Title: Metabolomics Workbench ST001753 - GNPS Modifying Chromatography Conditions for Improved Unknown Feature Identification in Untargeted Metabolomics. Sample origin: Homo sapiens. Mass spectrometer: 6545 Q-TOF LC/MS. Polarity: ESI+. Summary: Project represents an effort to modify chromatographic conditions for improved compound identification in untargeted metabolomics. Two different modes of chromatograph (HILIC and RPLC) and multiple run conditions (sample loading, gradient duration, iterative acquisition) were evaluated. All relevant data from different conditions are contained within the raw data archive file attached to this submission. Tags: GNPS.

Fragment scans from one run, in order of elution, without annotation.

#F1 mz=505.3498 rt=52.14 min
BIG PEAKS, 30-100%:
245.1503 283.1873 505.3487
SMALL PEAKS, 0-10%:
67.0542 81.0713 83.0477 163.1444 184.0681 215.1392 226.1121 227.1246 246.1517 284.1908 337.2344 339.2143 339.2472 441.7962 487.3324

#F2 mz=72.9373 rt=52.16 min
BIG PEAKS, 30-100%:
72.9371
MID-SIZE PEAKS, 10-30%:
43.0001 45.0342 55.9348
SMALL PEAKS, 0-10%:
43.0182 43.0541 44.0516 44.6355 55.9639 57.4359

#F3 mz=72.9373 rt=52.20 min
BIG PEAKS, 30-100%:
55.9347 72.9371
MID-SIZE PEAKS, 10-30%:
45.0338
SMALL PEAKS, 0-10%:
41.0364 44.9977 45.1362 56.1031

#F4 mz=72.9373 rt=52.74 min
BIG PEAKS, 30-100%:
55.9346 72.9373
MID-SIZE PEAKS, 10-30%:
45.0335
SMALL PEAKS, 0-10%:
42.0081 43.0006 43.0188 45.0141 56.1891

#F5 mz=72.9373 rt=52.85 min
BIG PEAKS, 30-100%:
44.0497 55.9343 72.9372
MID-SIZE PEAKS, 10-30%:
45.0340 45.0532
SMALL PEAKS, 0-10%:
41.0384 42.0336 43.0183 43.0369 55.3708 56.0491 57.9286

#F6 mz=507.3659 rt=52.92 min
BIG PEAKS, 30-100%:
339.2488 507.3650
MID-SIZE PEAKS, 10-30%:
340.2505
SMALL PEAKS, 0-10%:
46.0648 57.0703 85.1006 95.0857 99.9855 164.1506 227.1232 261.1385 311.2095 317.2745 319.2203 325.2303 357.2797 377.2650 467.2176

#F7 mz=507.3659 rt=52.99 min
BIG PEAKS, 30-100%:
507.3651
MID-SIZE PEAKS, 10-30%:
339.2496
SMALL PEAKS, 0-10%:
121.0638 124.0853 199.1487 219.9694 227.1241 233.1567 235.2080 247.1686 283.1836 309.9688 311.2156 340.2507 345.2323 448.2693 454.3268 489.3539

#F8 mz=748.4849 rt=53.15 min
BIG PEAKS, 30-100%:
201.1109 273.1705 313.2346 401.2155 473.2710 513.3404 601.3193 713.4435
MID-SIZE PEAKS, 10-30%:
314.2395 514.3430 529.2662 731.4555 748.4825
SMALL PEAKS, 0-10%:
111.0436 129.0538 474.2785 602.3210 714.4527

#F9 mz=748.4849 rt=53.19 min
BIG PEAKS, 30-100%:
201.1097 273.1690 313.2363 401.2126 473.2706 513.3402 601.3192
MID-SIZE PEAKS, 10-30%:
111.0452 129.0526 202.1165 314.2383 402.2178 529.2644 602.3192 657.7505 713.4423 731.4556 748.4874

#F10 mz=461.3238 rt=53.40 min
BIG PEAKS, 30-100%:
239.1603 245.1501 461.3197
MID-SIZE PEAKS, 10-30%:
108.0508 209.1107 211.1264 219.1355 246.1556 265.1754 293.2068
SMALL PEAKS, 0-10%:
46.0662 59.0594 129.0535 191.1003 239.2386 295.0500 324.7996 362.3053

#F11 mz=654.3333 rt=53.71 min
BIG PEAKS, 30-100%:
637.3052
MID-SIZE PEAKS, 10-30%:
581.2415 638.3074
SMALL PEAKS, 0-10%:
525.1786 582.2452

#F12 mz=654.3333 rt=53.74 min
BIG PEAKS, 30-100%:
637.3047
MID-SIZE PEAKS, 10-30%:
581.2413 638.3071
SMALL PEAKS, 0-10%:
525.1786 582.2422

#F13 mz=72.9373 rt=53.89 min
BIG PEAKS, 30-100%:
44.0499 45.0329 55.9350 72.9366
MID-SIZE PEAKS, 10-30%:
41.0137
SMALL PEAKS, 0-10%:
44.0795 44.9986 55.9678 56.1864

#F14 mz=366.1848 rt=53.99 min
BIG PEAKS, 30-100%:
277.0872 291.1041
MID-SIZE PEAKS, 10-30%:
133.9793 141.9661 150.0129 196.0157 224.0453 225.0523 232.0145 237.0519 251.2335 263.0731 275.0721 278.0938 289.0865 316.2325 332.1409 334.1577

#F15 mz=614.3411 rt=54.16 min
BIG PEAKS, 30-100%:
104.1070 546.3522
MID-SIZE PEAKS, 10-30%:
487.2782 547.3544
SMALL PEAKS, 0-10%:
86.0961 465.2345 488.2778 614.3351

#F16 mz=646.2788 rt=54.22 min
BIG PEAKS, 30-100%:
646.2775
MID-SIZE PEAKS, 10-30%:
104.1057 226.0136
SMALL PEAKS, 0-10%:
90.9764 154.0327 200.9521 204.0332 204.1171 218.0418 222.0931 262.0767 305.9777 446.7756 460.9947 506.3582 543.1697 555.2101 569.1850

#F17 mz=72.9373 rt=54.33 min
BIG PEAKS, 30-100%:
55.9344 72.9368
MID-SIZE PEAKS, 10-30%:
45.0344
SMALL PEAKS, 0-10%:
44.9966 45.0137 53.8725 56.0484 57.9345

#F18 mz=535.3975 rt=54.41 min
BIG PEAKS, 30-100%:
339.2490 535.3942
SMALL PEAKS, 0-10%:
46.0652 83.0477 87.0429 155.1033 184.0692 185.0728 219.1358 229.1831 245.1893 281.0495 340.2502 353.2422 375.2503 403.3606 499.3706 517.3804

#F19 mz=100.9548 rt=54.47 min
BIG PEAKS, 30-100%:
72.9375
MID-SIZE PEAKS, 10-30%:
55.9349 68.9447
SMALL PEAKS, 0-10%:
44.0501 45.0338 45.0537 51.9411 55.0553 58.0291 69.0317 70.9420

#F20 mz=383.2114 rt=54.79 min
BIG PEAKS, 30-100%:
141.9703 155.9861 170.0022 184.0176 198.0326 212.0486 226.0655 240.0789 254.0943
MID-SIZE PEAKS, 10-30%:
109.9824 113.9758 127.9916 267.1039 268.1123 281.1164 310.1577 311.1657
SMALL PEAKS, 0-10%:
239.0690

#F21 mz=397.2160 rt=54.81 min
BIG PEAKS, 30-100%:
315.1626
MID-SIZE PEAKS, 10-30%:
158.9746 160.9901 172.9895 175.0039 187.0051
SMALL PEAKS, 0-10%:
100.9574 126.9855 157.0329 169.0313 183.0473 197.0604 201.0230 211.0776 215.0371 245.0843 314.1681 316.1585

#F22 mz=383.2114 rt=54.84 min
BIG PEAKS, 30-100%:
141.9713 155.9864 170.0009 184.0183 198.0314 212.0491 226.0629 240.0812
MID-SIZE PEAKS, 10-30%:
97.9805 127.9923 142.0058 253.0865 254.0970 267.1047 268.1107 281.1205 282.1235 310.1577

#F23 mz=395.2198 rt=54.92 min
BIG PEAKS, 30-100%:
170.9934 313.1671
MID-SIZE PEAKS, 10-30%:
83.0855 127.0037 139.0030 140.0040 141.0201 155.0350 156.9775 158.9941 167.0354 173.0093 199.0220 209.0819 215.0549 314.1676
SMALL PEAKS, 0-10%:
112.9902 153.0201

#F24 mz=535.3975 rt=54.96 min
BIG PEAKS, 30-100%:
339.2492 535.3957
SMALL PEAKS, 0-10%:
46.0642 79.0542 81.0691 116.1145 219.1348 241.1595 247.1643 281.0493 337.2389 340.2527 499.3732 500.3874

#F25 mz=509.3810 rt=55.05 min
BIG PEAKS, 30-100%:
509.3808
MID-SIZE PEAKS, 10-30%:
46.0661
SMALL PEAKS, 0-10%:
62.0600 72.0875 100.1091 104.1048 127.1108 156.9773 166.1688 197.1906 251.1990 257.1568 279.2324 297.2517 339.2486 427.3355 455.3417 477.2690

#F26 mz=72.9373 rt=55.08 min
BIG PEAKS, 30-100%:
55.9346 72.9372
MID-SIZE PEAKS, 10-30%:
42.0339 45.0336
SMALL PEAKS, 0-10%:
42.9998 43.0551 43.1325 44.0499 45.4192 55.9747

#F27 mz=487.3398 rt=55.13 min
BIG PEAKS, 30-100%:
321.2398 487.3391
MID-SIZE PEAKS, 10-30%:
189.0852 237.1432 263.1595 445.2686
SMALL PEAKS, 0-10%:
179.1756 238.1513 245.1506 263.2339 265.1740 289.2133 301.2047 303.2260 331.2676 351.2267 378.3358 418.2932

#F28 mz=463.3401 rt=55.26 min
BIG PEAKS, 30-100%:
239.1604 463.3376
MID-SIZE PEAKS, 10-30%:
109.1024 183.0978 247.1655
SMALL PEAKS, 0-10%:
177.9107 211.1284 223.1730 240.1664 275.1982 342.0181 346.9232 347.2873 383.3249 401.3415 403.3489 410.4595 431.8077

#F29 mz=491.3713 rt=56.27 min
BIG PEAKS, 30-100%:
491.3694
MID-SIZE PEAKS, 10-30%:
211.1290
SMALL PEAKS, 0-10%:
185.1298 195.1370 209.1116 239.1597 269.1505 275.1936 303.2295 331.2997 427.8175 437.3349 473.3665

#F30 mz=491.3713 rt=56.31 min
BIG PEAKS, 30-100%:
211.1294 491.3692
SMALL PEAKS, 0-10%:
125.0596 133.1022 176.9206 203.9834 212.1320 223.1662 228.1796 231.2094 239.1617 303.2288 312.1710 363.1726 377.2710 418.2287 437.2235 445.7816
